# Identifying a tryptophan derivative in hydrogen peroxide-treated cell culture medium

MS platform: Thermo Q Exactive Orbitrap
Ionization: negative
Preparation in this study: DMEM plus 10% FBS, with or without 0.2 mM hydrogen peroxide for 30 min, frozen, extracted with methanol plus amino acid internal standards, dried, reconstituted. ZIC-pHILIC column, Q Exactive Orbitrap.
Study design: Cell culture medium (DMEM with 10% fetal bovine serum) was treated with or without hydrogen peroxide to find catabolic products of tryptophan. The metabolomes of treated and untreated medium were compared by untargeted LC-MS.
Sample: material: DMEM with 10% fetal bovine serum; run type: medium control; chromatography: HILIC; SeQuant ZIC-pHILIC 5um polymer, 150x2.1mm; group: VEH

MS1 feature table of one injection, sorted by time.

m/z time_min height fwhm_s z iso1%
192.9975 7.05 4.4e4 19 - -
366.9635 7.05 4.0e4 17 - -
210.9312 7.05 3.9e4 31 - -
140.9646 7.05 3.2e4 26 - -
155.9460 7.05 2.6e4 39 - -
234.9213 7.05 2.1e4 34 - -
87.0077 7.08 8.8e4 22 - -
119.0351 7.08 4.7e4 9 - -
234.9321 7.08 4.6e4 16 - -
358.8808 7.08 2.8e4 28 - -
211.0082 7.08 2.7e4 19 - -
96.0192 7.08 2.2e4 35 - -
188.9387 7.10 7.1e4 22 - -
207.0883 7.10 3.7e4 39 - -
119.0478 7.10 2.4e4 22 - -
107.0603 7.10 2.3e4 13 - -
249.0894 7.10 2.2e4 31 - -
134.9721 7.12 9.6e4 35 - -
156.9541 7.12 5.9e4 17 - -
164.0458 7.12 5.0e4 39 - -
232.0837 7.12 3.6e4 39 - -
99.0553 7.12 2.8e4 25 - -
173.0573 7.12 2.4e4 29 - -
286.9121 7.12 2.3e4 38 - -
187.0619 7.15 1.7e5 39 - -
194.9392 7.15 1.3e5 36 - -
162.9592 7.15 8.4e4 21 - -
94.9963 7.15 7.6e4 39 - -
123.0665 7.15 6.3e4 29 - -
170.9961 7.15 6.1e4 90 - -
147.0303 7.15 5.9e4 16 - -
269.1158 7.15 4.5e4 15 - -
218.0679 7.15 3.2e4 33 - -
253.1206 7.15 3.0e4 15 - -
256.0951 7.15 2.9e4 31 - -
254.1048 7.15 2.8e4 12 - -
259.0948 7.15 2.7e4 27 - -
123.0382 7.15 2.6e4 39 - -
106.0996 7.15 2.4e4 29 - -
241.1205 7.15 2.4e4 27 - -
245.1155 7.15 2.3e4 34 - -
296.1267 7.15 2.3e4 31 - -
120.0569 7.15 2.2e4 9 - -
230.0681 7.15 2.2e4 21 - -
93.0277 7.15 2.2e4 57 - -
181.0512 7.15 2.1e4 21 - -
244.1202 7.15 2.1e4 22 - -
190.0727 7.17 2.0e5 42 - -
202.0729 7.17 1.9e5 40 1 11
121.0397 7.17 1.8e5 29 - -
213.0890 7.17 1.7e5 39 - -
106.0598 7.17 1.7e5 19 - -
161.0461 7.17 1.6e5 39 - -
162.0776 7.17 1.5e5 39 - -
216.0887 7.17 1.5e5 39 - -
225.0891 7.17 1.5e5 37 - -
158.0463 7.17 1.4e5 39 - -
116.0244 7.17 1.4e5 34 - -
135.0666 7.17 1.3e5 20 - -
184.0622 7.17 1.3e5 25 - -
200.0936 7.17 1.3e5 38 1 12
174.0778 7.17 1.3e5 31 - -
160.0620 7.17 1.3e5 26 - -
160.0507 7.17 1.2e5 38 - -
210.0781 7.17 1.2e5 39 - -
204.0885 7.17 1.2e5 39 - -
188.0571 7.17 1.2e5 31 - -
212.0937 7.17 1.2e5 21 - -
117.0196 7.17 1.1e5 23 - -
201.0777 7.17 1.1e5 39 - -
243.0998 7.17 1.0e5 39 - -
185.0827 7.17 9.6e4 40 - -
183.0669 7.17 9.5e4 40 - -
173.0462 7.17 9.1e4 39 - -
146.0350 7.17 9.1e4 31 - -
211.0733 7.17 8.8e4 39 - -
228.0888 7.17 8.8e4 39 1 18
199.0732 7.17 8.5e4 39 - -
203.0933 7.17 8.5e4 40 - -
158.0715 7.17 8.3e4 27 - -
133.0590 7.17 8.3e4 37 - -
148.0619 7.17 8.1e4 47 - -
166.0613 7.17 7.9e4 39 - -
229.0840 7.17 7.7e4 40 - -
104.0243 7.17 7.6e4 30 - -
137.0459 7.17 7.5e4 40 - -
156.0558 7.17 7.5e4 26 - -
237.0892 7.17 7.3e4 26 - -
230.1045 7.17 7.1e4 39 - -
93.0083 7.17 7.1e4 31 - -
196.0623 7.17 7.1e4 40 - -
174.0665 7.17 7.0e4 39 - -
146.0544 7.17 6.9e4 40 - -
201.0888 7.17 6.8e4 40 - -
143.0354 7.17 6.7e4 17 - -
164.0570 7.17 6.7e4 43 - -
252.1002 7.17 6.7e4 39 - -
176.0570 7.17 6.7e4 31 - -
119.0240 7.17 6.5e4 39 - -
176.0822 7.17 6.5e4 34 - -
